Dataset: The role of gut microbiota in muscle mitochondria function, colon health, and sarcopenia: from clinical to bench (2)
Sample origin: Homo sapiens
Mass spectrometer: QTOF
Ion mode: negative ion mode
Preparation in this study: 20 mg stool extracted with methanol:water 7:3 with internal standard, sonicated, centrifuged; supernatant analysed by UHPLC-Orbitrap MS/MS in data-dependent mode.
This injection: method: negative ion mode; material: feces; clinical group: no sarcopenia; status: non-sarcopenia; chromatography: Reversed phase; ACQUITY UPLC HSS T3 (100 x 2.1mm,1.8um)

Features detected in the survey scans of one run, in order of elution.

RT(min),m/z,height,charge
6.12,87.045,8.4e2,-
6.12,326.094,8.3e2,-
6.12,125.061,5.9e2,-
6.12,145.864,3.7e2,-
6.12,261.814,3.3e2,-
6.13,143.991,3.3e2,-
6.14,187.096,4.2e2,-
6.14,520.908,3.1e2,-
6.15,442.280,6.7e2,-
6.15,467.298,3.2e2,-
6.16,298.144,9.4e2,-
6.16,465.238,6.7e2,-
6.17,570.117,9.8e2,-
6.17,492.255,5.9e2,-
6.17,485.184,5.0e2,-
6.17,527.227,4.3e2,-
6.17,503.265,3.9e2,-
6.17,572.114,3.1e2,-
6.18,161.036,1.2e3,-
6.18,568.120,1.2e3,-
6.18,489.281,5.0e2,-
6.18,455.264,4.7e2,-
6.18,532.143,4.6e2,-
6.18,229.144,4.3e2,-
6.18,534.140,3.9e2,-
6.19,483.296,3.0e2,-
6.19,589.301,5.3e2,-
6.19,211.000,4.4e2,-
6.20,441.284,6.2e2,-
6.20,253.827,3.7e2,-
6.20,288.619,3.2e2,-
6.20,145.864,2.7e2,-
6.20,529.866,2.5e2,-
6.22,129.092,6.5e2,-
6.22,423.275,4.3e2,-
6.22,153.868,3.7e2,-
6.22,158.847,3.6e2,-
6.22,166.866,3.5e2,-
6.23,413.200,4.0e2,-
6.23,411.237,2.9e2,-
